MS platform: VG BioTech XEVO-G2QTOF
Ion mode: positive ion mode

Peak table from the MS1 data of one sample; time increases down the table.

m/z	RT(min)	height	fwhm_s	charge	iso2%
182.986	0.14	4.3e2	2	-	-
118.944	0.15	4.6e2	3	-	-
182.986	0.17	4.2e2	1	-	-
143.958	0.19	4.1e2	6	-	-
182.985	0.24	4.7e2	5	-	-
159.971	0.26	3.7e2	1	-	-
143.957	0.27	4.3e2	2	-	-
163.940	0.28	4.7e2	3	-	-
182.986	0.30	4.1e2	1	-	-
135.946	0.31	6.5e2	1	-	-
182.984	0.35	4.4e2	4	-	-
182.987	0.35	3.8e2	1	-	-
159.966	0.37	3.7e2	3	-	-
113.961	0.39	3.9e2	1	-	-
182.986	0.39	5.3e2	1	-	-
143.960	0.39	4.7e2	1	-	-
135.945	0.40	7.2e2	10	-	-
128.952	0.41	5.2e2	1	-	-
186.956	0.43	6.6e2	2	-	-
159.967	0.43	4.0e2	1	-	-
182.985	0.44	4.8e2	4	-	-
163.939	0.44	4.4e2	2	-	-
128.951	0.50	6.7e2	2	-	-
143.959	0.50	4.8e2	3	-	-
163.941	0.54	4.3e2	5	1	-
117.935	0.54	3.8e2	2	-	-
159.969	0.60	3.8e2	0	-	-
113.962	0.60	3.9e2	2	-	-
182.986	0.61	4.4e2	8	-	-
186.957	0.62	8.3e2	10	-	-
182.987	0.65	5.2e2	1	-	-
186.955	0.65	6.4e2	2	-	-
118.943	0.66	4.2e2	4	-	-
182.986	0.66	4.0e2	2	-	-
135.945	0.67	8.1e2	5	-	-
159.960	0.67	3.8e2	1	-	-
113.964	0.67	5.1e2	3	-	-
186.957	0.68	6.7e2	1	-	-
244.947	0.70	3.8e2	2	-	-
242.999	0.71	3.9e2	1	-	-
270.943	0.72	1.0e3	0	-	-
226.986	0.72	5.8e2	1	-	-
219.984	0.72	5.8e2	0	-	-
639.901	0.72	4.4e2	1	-	-
107.002	0.72	4.7e2	2	-	-
298.943	0.72	4.6e2	1	-	-
452.899	0.72	4.5e2	1	-	-
413.871	0.72	4.9e2	1	-	-
582.888	0.73	5.4e2	1	-	-
272.944	0.73	4.3e2	1	-	-
354.931	0.73	9.4e2	1	-	-
527.905	0.73	7.7e2	1	-	-
314.959	0.73	5.5e2	1	-	-
185.964	0.73	5.3e2	1	-	-
643.880	0.73	7.9e2	1	-	-
386.934	0.73	6.6e2	1	-	-
452.892	0.73	5.2e2	1	-	-
613.887	0.73	8.2e2	2	-	-
525.904	0.73	8.2e2	2	-	-
297.946	0.73	6.0e2	1	-	-
413.878	0.73	5.2e2	1	-	-
755.855	0.73	4.7e2	1	-	-
423.956	0.73	4.3e2	1	-	-
586.897	0.73	3.7e2	1	-	-
243.998	0.74	7.9e2	1	-	-
240.954	0.74	6.2e2	2	-	-
288.959	0.74	6.8e2	1	-	-
614.888	0.74	5.3e2	1	-	-
497.909	0.74	9.4e2	4	-	-
469.912	0.74	5.6e2	2	-	-
414.920	0.74	5.5e2	2	-	-
498.908	0.74	1.1e3	4	-	-
538.898	0.74	4.4e2	1	-	-
536.890	0.74	4.1e2	2	-	-
354.935	0.75	1.1e3	4	-	-
157.016	0.75	7.8e2	2	-	-
87.994	0.75	1.2e3	4	-	-
314.954	0.75	9.7e2	4	-	-
107.001	0.75	9.2e2	3	-	-
297.943	0.75	7.3e2	3	-	-
227.993	0.75	4.7e2	1	-	-
74.033	0.75	4.4e2	3	-	-
425.952	0.75	3.7e2	1	-	-
611.898	0.75	1.1e3	2	-	-
470.914	0.75	8.3e2	3	-	-
528.905	0.75	7.4e2	2	-	-
497.919	0.75	7.3e2	1	-	-
586.888	0.75	6.4e2	1	-	-
186.958	0.75	6.2e2	3	-	-
755.866	0.75	5.9e2	3	-	-
272.946	0.75	4.9e2	2	-	-
753.866	0.75	4.4e2	1	-	-
698.875	0.75	4.3e2	3	-	-
227.985	0.75	9.7e2	3	-	-
499.912	0.75	8.7e2	2	-	-
287.960	0.75	7.6e2	3	-	-
158.012	0.75	6.8e2	3	-	-
298.945	0.75	6.2e2	1	-	-
131.021	0.75	4.0e2	3	-	-
423.960	0.75	3.8e2	2	-	-
